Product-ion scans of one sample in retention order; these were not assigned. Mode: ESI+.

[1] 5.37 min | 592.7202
mz,intensity
86.0992,7
88.1058,4
100.1116,11
102.1269,15
124.9994,4
165.0849,6
184.0741,12
547.4019,7
557.4413,5
574.4491,4
575.4719,14
592.7146,100

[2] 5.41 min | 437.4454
mz,intensity
71.0861,2
84.0846,2
88.1135,74
149.0224,38
150.0269,30
167.0325,16
168.0339,13
252.1307,4
350.3344,24
391.2849,10
392.2850,100
419.3512,18
420.3241,8
437.4398,81

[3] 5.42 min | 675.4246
mz,intensity
184.0736,13
237.2367,1
613.9162,1
615.1763,5
616.1744,2
617.1747,6
645.4758,2
657.5062,1
675.4182,100

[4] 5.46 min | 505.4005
mz,intensity
58.9027,2
59.0626,57
115.0904,1
166.0974,2
371.3169,3
392.2967,5
430.3751,1
503.8216,2
505.4014,100

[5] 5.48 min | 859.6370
mz,intensity
413.2653,100
469.3288,16
469.3657,12

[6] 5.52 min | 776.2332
mz,intensity
223.0630,4
281.0515,11
297.0800,5
341.0163,9
355.0695,25
371.0995,29
429.0880,14
445.1208,15
503.1103,10
593.4534,20
717.4453,23
730.5328,4
741.1895,11
776.2260,100

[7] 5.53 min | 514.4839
mz,intensity
88.0756,2
88.1134,100
100.1106,3
102.1276,3
119.0865,4
413.2674,18
415.2087,5
461.4544,5
514.4835,95

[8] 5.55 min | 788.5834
mz,intensity
184.0723,14
599.5125,4
730.5361,100
788.5872,38

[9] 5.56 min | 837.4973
mz,intensity
165.0908,14
166.0958,4
429.3720,12
430.3759,17
446.4034,2
447.4031,4
569.4537,3
693.4441,7
752.5165,42
779.5193,1
779.5457,3
819.5932,2
820.5309,1
837.4976,100

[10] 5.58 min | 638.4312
mz,intensity
88.1136,31
223.0492,1
271.2062,1
279.1142,1
335.1725,1
453.1246,2
509.1871,7
565.2472,5
621.3074,33
638.4299,100

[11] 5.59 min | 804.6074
mz,intensity
184.0732,52
219.1740,93
220.1773,100
221.1805,46
222.1823,8
413.2655,4
414.2693,4
621.4722,3
731.4716,5
745.4692,3
787.5319,40
801.9886,3

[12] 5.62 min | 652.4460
mz,intensity
88.1163,2
100.1094,1
101.0758,1
102.1282,31
439.1893,2
551.3361,4
621.3005,1
634.4814,1
635.3593,15
635.3909,1
652.4476,100

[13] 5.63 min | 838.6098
mz,intensity
184.0725,11
778.5415,5
780.5495,100
838.6057,28

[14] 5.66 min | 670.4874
mz,intensity
105.0706,10
413.3249,6
533.3803,7
547.3564,3
653.4384,100

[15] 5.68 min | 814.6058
mz,intensity
184.0726,11
631.4683,10
755.4600,12
756.5507,100

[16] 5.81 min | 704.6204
mz,intensity
86.0980,3
124.9999,8
184.0723,100
185.0750,49
686.5653,16
702.3277,6

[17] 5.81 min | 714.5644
mz,intensity
184.0727,41
502.4894,2
520.5004,3
542.4875,18
543.4931,3
573.4847,59
666.4777,33
667.4838,3
703.5707,100
704.5773,13

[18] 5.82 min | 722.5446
mz,intensity
102.1283,1
184.0713,2
280.2624,2
418.2078,1
462.8000,2
502.5028,6
520.5069,7
521.5033,1
621.3040,1
682.4473,2
693.0074,6
693.5121,3
705.4587,1
722.5475,100

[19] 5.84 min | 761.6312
mz,intensity
184.0730,27
703.5710,100
706.5321,2
744.5543,5
756.5521,3

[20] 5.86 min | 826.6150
mz,intensity
184.0730,27
391.2785,2
436.3417,5
643.4706,2
728.5090,4
766.5271,8
767.4485,2
767.5329,3
768.5517,100
782.5621,14
804.5522,3
808.5771,3

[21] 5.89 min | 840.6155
mz,intensity
184.0728,12
782.5666,100
840.6093,44

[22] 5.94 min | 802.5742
mz,intensity
184.0739,11
219.1750,100
220.1779,44
597.4846,2
619.4717,27
651.5374,2
729.4616,4
743.4628,35
744.5548,12
785.5270,23

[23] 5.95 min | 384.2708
mz,intensity
136.9327,2
162.9477,16
184.0692,3
193.0870,2
222.0221,6
255.1247,2
262.2532,10
264.2709,3
288.9317,2
322.2440,3
367.2657,2
375.2682,23
381.1637,2
384.2733,100

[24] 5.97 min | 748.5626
mz,intensity
184.0699,6
185.0830,1
358.2123,1
385.2542,2
387.2806,1
475.8023,2
528.5059,5
528.5352,1
546.5113,3
546.5428,2
708.4603,2
719.0190,5
746.2400,2
748.5671,100

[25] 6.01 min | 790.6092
mz,intensity
184.0734,16
369.3512,74
404.3882,18
649.5159,10
732.5512,100

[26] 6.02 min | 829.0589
mz,intensity
146.9818,6
623.4980,9
624.5049,9
645.4846,100
646.4865,85
769.4744,93
770.4768,95
806.5638,9
829.0489,18

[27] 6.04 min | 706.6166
mz,intensity
124.9995,3
184.0733,100
185.0763,23
704.3365,2

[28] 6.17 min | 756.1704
mz,intensity
86.0965,3
184.0723,100
185.0746,11
695.4832,6

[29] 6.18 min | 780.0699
mz,intensity
146.9810,5
184.0729,44
185.0770,6
575.5043,14
597.4807,59
721.4771,77
758.5634,83
759.5711,100
760.5731,52

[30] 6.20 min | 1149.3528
mz,intensity
184.0721,11
597.4854,3
598.4886,2
721.4745,5
722.4824,5
758.5668,100
759.5673,49
760.5735,10
780.5483,65
781.5496,59
782.5575,47
783.5634,3
1149.3363,43

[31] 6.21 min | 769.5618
mz,intensity
184.0729,26
575.5031,3
597.4846,11
721.4755,14
758.5673,100
759.5714,14
760.5750,3
761.5765,2

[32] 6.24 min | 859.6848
mz,intensity
184.0725,95
185.0755,10
758.5650,100
759.5709,5

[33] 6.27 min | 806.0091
mz,intensity
146.9816,2
184.0726,63
185.0759,5
601.5150,6
623.4966,30
747.4897,36
784.5805,64
785.5834,100
786.5852,46

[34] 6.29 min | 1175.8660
mz,intensity
184.0722,9
746.5717,7
747.5618,4
758.5704,9
759.5659,6
782.5666,5
783.5632,3
784.5782,100
785.5835,63
786.5846,13
806.5648,8
807.5644,10
808.5754,15
809.5859,5

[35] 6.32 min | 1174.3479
mz,intensity
184.0726,8
746.5402,5
746.5685,16
747.4977,3
758.5657,20
759.5560,4
780.5498,29
782.5724,3
783.5665,3
784.5802,100
785.5934,11
806.5605,46
807.5473,3
809.5888,3

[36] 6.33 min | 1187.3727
mz,intensity
184.0728,5
623.5047,3
747.4888,6
772.5807,3
784.5844,68
785.5882,11
806.5641,100
807.5674,11
808.5817,3
1187.3579,39

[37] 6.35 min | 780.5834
mz,intensity
184.0726,61
185.0766,3
575.4973,4
597.4833,16
625.5202,7
721.4736,20
758.5644,100
759.5703,92
760.5646,4
760.5927,2

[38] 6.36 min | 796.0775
mz,intensity
184.0730,70
185.0762,3
601.5215,3
623.4979,13
624.5006,9
747.4908,14
748.4946,12
784.5827,98
785.5854,100
786.5884,6
790.5715,3
796.0744,22

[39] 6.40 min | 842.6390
mz,intensity
184.0738,11
784.5841,100
842.6357,24

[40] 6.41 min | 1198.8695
mz,intensity
184.0724,9
766.5692,10
784.5862,39
785.5967,21
786.5822,10
793.5958,10
806.5555,36
806.5900,14
808.5801,100
809.5789,15
810.5958,15
811.5809,10
812.5912,13
830.5577,22

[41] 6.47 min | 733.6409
mz,intensity
124.9998,3
184.0734,100
185.0765,38
186.0781,16
715.5995,7
731.2658,2

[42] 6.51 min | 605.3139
mz,intensity
117.0097,5
337.2749,2
338.2781,2
347.1805,1
429.3697,6
441.3023,1
445.3616,2
575.3035,32
588.4707,1
605.3143,100

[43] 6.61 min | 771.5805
mz,intensity
184.0741,100
185.0770,14
577.5201,3
599.5004,9
723.4924,14
760.5833,98
761.5863,7
762.5913,4
763.5921,3

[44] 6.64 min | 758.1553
mz,intensity
124.9988,2
184.0729,100
185.0760,7

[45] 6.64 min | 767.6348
mz,intensity
184.0731,84
185.0757,15
578.5211,4
580.5333,10
582.5421,23
584.5274,5
625.5195,5
626.5222,100
708.5200,11
757.6155,8
758.5702,5
760.5886,15
761.5872,6

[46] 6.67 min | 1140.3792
mz,intensity
184.0701,13
506.3692,4
524.3870,5
746.4941,6
750.5448,8
760.5927,65
808.5775,3
834.5972,100

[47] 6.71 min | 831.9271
mz,intensity
184.0729,50
185.0783,4
648.5756,2
649.5228,4
772.5425,4
773.5104,12
773.6323,4
786.5670,3
786.5996,12
786.6231,5
787.6052,4
810.5994,100
811.6008,93
812.6098,31

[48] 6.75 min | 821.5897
mz,intensity
184.0731,100
185.0766,12
649.5159,9
652.5414,4
773.5067,10
810.5978,68
811.6038,12
812.6110,5
813.6138,4

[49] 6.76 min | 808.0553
mz,intensity
184.0728,48
185.0759,6
603.5354,3
625.5134,14
749.5061,19
786.5982,64
787.6017,100
788.6052,49

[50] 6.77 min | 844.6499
mz,intensity
184.0729,14
786.5975,100
844.6384,36

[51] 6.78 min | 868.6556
mz,intensity
184.0724,10
810.5983,100

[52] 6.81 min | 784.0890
mz,intensity
124.9994,3
184.0733,100
185.0777,9
760.5948,3
762.5958,4
782.5699,2

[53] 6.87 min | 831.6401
mz,intensity
184.0734,8
603.5343,2
648.5684,7
744.5864,46
772.5566,14
831.6360,100

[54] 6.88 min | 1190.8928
mz,intensity
184.0753,26
744.5895,69
745.5729,38
745.6044,36
761.5948,37
774.5887,41
786.5983,100
787.5936,31
794.6027,23
796.5917,31
808.5627,26
808.5931,32
812.5887,30
816.5850,25

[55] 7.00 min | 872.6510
mz,intensity
184.0732,13
813.6154,6
814.6206,49
872.6528,100

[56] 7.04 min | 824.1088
mz,intensity
125.0006,3
184.0732,100
185.0764,6
722.5347,2
764.6058,2
765.5884,2
765.6133,2
781.6216,3
784.5901,3
785.5848,3
812.6177,4

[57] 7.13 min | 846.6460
mz,intensity
184.0732,14
759.6346,2
788.6159,100
846.6445,66

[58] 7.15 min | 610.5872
mz,intensity
59.0633,13
311.2524,1
312.2620,3
313.2633,2
337.2765,1
338.2777,2
339.2768,2
340.2854,2
369.3417,2
534.5332,1
575.4880,19
593.5033,5
608.6375,1
610.5858,100

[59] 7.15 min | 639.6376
mz,intensity
88.1135,32
264.2716,5
312.2998,1
510.1806,3
534.5214,19
540.5464,2
552.5336,7
566.2365,1
566.2700,1
622.3153,14
622.4022,1
639.6374,100

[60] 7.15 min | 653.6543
mz,intensity
102.1281,100
211.2040,10
264.2660,51
265.2638,11
516.5091,12
534.5184,77
534.5428,21
535.5146,8
535.5391,12
536.5173,19
536.5418,32
552.5234,52
554.5410,21
653.6611,93

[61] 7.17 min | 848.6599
mz,intensity
184.0730,14
185.0758,1
789.6212,7
790.6216,54
848.6527,100

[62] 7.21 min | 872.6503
mz,intensity
184.0732,17
785.6507,29
789.6216,3
813.6828,1
814.6303,44
872.6519,100

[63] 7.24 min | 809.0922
mz,intensity
184.0734,22
580.5365,13
624.5668,26
625.5704,86
626.5753,10
650.5790,7
721.5641,8
748.5635,21
749.5643,100
750.5718,36
774.5731,10
783.6257,10
784.5889,11
784.6404,11

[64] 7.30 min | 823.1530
mz,intensity
125.0000,3
184.0725,100
185.0757,7
750.5792,3
777.5403,2
785.6486,4
807.6262,4
808.6325,5
809.6430,13
810.5917,3
811.6635,9
812.6002,2
812.6752,8
815.6503,2

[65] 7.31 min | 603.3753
mz,intensity
88.0827,6
88.1136,100
89.1178,14
603.3816,19

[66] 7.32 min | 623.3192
mz,intensity
159.0762,18
177.0899,19
241.0628,17
325.2646,17
326.2810,41
337.2696,28
337.2877,28
353.1795,23
417.1479,15
550.2446,18
567.2647,33
588.5083,100
606.2974,14
606.3150,20

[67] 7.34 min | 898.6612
mz,intensity
184.0737,9
811.6702,10
839.5978,2
839.6451,1
840.6432,38
898.6628,100

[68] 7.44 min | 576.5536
mz,intensity
88.0776,1
89.0613,4
133.0869,3
177.1142,3
186.1615,2
195.1219,24
363.3142,1
377.3180,4
391.3488,1
429.3689,1
489.4236,3
559.3781,2
559.4111,3
576.5491,100

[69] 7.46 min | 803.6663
mz,intensity
184.0731,63
185.0758,7
186.0773,4
413.2656,100

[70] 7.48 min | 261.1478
mz,intensity
98.9751,100
99.9797,17
102.1254,12
139.9995,57
141.0012,25
158.9869,10
158.9961,15
159.0323,53
159.9985,27
160.0360,34
174.1140,20
177.0708,51
178.1053,20
200.0558,11

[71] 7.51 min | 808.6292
mz,intensity
184.0741,2
262.2524,8
264.2688,5
610.5896,9
612.6008,2
625.5111,3
628.5978,27
646.6089,4
749.5115,4
790.6539,62
808.6180,100

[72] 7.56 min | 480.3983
mz,intensity
88.1139,89
89.1187,40
411.7912,9
480.4006,100

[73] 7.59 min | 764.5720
mz,intensity
101.1065,1
102.1290,12
184.0727,1
495.2609,1
551.3292,1
551.3533,1
579.5321,10
607.3885,3
663.4496,6
762.1863,1
764.5718,100

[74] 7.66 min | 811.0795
mz,intensity
184.0725,4
626.5837,10
627.5850,68
628.5858,6
750.5825,6
751.5791,100
752.5848,10

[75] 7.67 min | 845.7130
mz,intensity
184.0738,16
787.6681,100
845.7176,28

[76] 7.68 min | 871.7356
mz,intensity
184.0732,14
811.6540,5
813.6834,100
871.7350,20

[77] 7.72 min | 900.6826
mz,intensity
184.0724,11
813.6777,26
841.5927,2
842.6585,4
900.6776,100

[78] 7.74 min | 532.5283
mz,intensity
55.0203,3
89.0070,2
89.0609,4
115.0218,4
143.0162,24
151.0969,25
161.0274,3
329.2142,34
347.2241,2
515.4124,100
532.5305,71

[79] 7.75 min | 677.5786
mz,intensity
59.0636,15
309.2302,1
407.2543,2
579.5333,31
617.1686,6
617.1870,5
675.4354,1
677.5809,100

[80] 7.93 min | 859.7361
mz,intensity
184.0730,24
560.4029,4
602.5110,2
758.5717,3
799.6544,3
801.6813,100
841.7294,2

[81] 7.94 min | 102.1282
mz,intensity
57.0741,2
58.0686,4
60.0480,46
60.0844,38
74.0981,2
102.1294,100

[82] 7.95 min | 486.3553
mz,intensity
59.0669,2
88.1123,44
102.1301,1
399.2218,11
486.3509,100

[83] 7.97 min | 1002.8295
mz,intensity
149.0229,11
261.1466,5
279.1590,9
313.2741,10
339.2910,12
391.2842,100
577.5179,75
595.5335,6
612.5576,65
832.6371,4
832.6660,4
901.6857,5
903.5052,3
985.7131,3

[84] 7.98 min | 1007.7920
mz,intensity
413.2655,60
616.5641,5
617.5094,100
1007.7883,78

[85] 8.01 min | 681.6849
mz,intensity
59.0627,33
60.0666,4
60.0832,13
88.1134,14
496.2577,8
551.3256,7
552.3214,10
552.3468,4
576.5591,4
594.5857,4
608.3895,26
663.6290,3
664.4543,100
681.6871,41

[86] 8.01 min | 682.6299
mz,intensity
59.0623,2
88.1134,17
298.2733,2
340.2872,2
369.3517,3
383.2963,3
552.3303,2
577.5778,2
609.3941,6
647.5281,4
664.6129,2
664.6412,2
665.4509,14
682.6223,100

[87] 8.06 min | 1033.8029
mz,intensity
413.2649,31
642.5782,6
643.5267,100
1033.8046,44

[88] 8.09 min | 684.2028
mz,intensity
73.0462,1
207.0311,3
221.0864,3
266.9974,2
267.0147,1
281.0497,6
341.0213,21
355.0724,14
429.0919,22
489.0468,1
489.0686,2
563.0540,1
616.1673,4
684.2053,100

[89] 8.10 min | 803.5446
mz,intensity
184.0735,58
185.0784,4
301.1321,2
413.2658,100
785.6849,3
803.5414,40

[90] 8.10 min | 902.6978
mz,intensity
184.0730,11
815.6993,30
843.6116,1
844.6667,1
844.6920,1
867.6995,1
902.6974,100

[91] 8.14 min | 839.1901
mz,intensity
654.6147,12
655.6137,70
656.6202,31
778.6034,10
779.6071,100
780.6117,85
837.6787,14
839.1803,17

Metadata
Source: Homo sapiens
Material: plasma
Clinical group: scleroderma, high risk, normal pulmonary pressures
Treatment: rest
Method: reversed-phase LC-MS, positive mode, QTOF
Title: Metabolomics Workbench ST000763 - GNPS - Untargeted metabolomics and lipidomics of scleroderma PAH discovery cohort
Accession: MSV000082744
